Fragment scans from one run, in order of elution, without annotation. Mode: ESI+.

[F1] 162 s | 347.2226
Mz 70.066 Int 64.2, Mz 81.070 Int 64.8, Mz 86.097 Int 100.0, Mz 95.086 Int 58.2, Mz 105.070 Int 54.4, Mz 107.086 Int 67.5, Mz 119.086 Int 59.2, Mz 145.102 Int 76.2, Mz 147.118 Int 55.6, Mz 157.102 Int 51.4, Mz 159.117 Int 71.3, Mz 267.175 Int 68.4, Mz 285.185 Int 74.2, Mz 289.180 Int 99.3, Mz 303.196 Int 88.5, Mz 311.201 Int 64.2, Mz 329.212 Int 85.8, Mz 331.191 Int 89.7

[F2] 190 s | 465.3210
Mz 72.081 Int 79.0, Mz 81.070 Int 66.2, Mz 86.097 Int 100.0, Mz 95.086 Int 76.0, Mz 107.086 Int 59.5, Mz 109.102 Int 55.0, Mz 113.060 Int 54.4, Mz 113.096 Int 66.5, Mz 126.023 Int 58.6, Mz 145.102 Int 66.6, Mz 159.117 Int 58.3, Mz 180.103 Int 71.3, Mz 269.190 Int 74.8, Mz 271.206 Int 66.9, Mz 287.201 Int 81.9, Mz 299.238 Int 59.8, Mz 393.280 Int 67.5, Mz 411.290 Int 74.0

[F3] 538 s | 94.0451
Mz 53.039 Int 2.5, Mz 55.055 Int 2.6, Mz 60.022 Int 2.4, Mz 62.024 Int 4.0, Mz 67.055 Int 9.5, Mz 68.050 Int 4.7, Mz 71.029 Int 100.0, Mz 72.028 Int 11.0, Mz 80.035 Int 24.6, Mz 81.033 Int 2.6

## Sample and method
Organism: Mus musculus
MS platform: Q-Exactive
Preparation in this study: Fecal pellets extracted in 50:50 methanol-water, dried, resuspended; Vanquish UPLC with C18 Kinetex column, Q Exactive, water/acetonitrile with 0.1% formic acid.
This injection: material: feces
Dataset: assorted dataset
Keywords: hypoxia atherosclerosis sleep apnea
MassIVE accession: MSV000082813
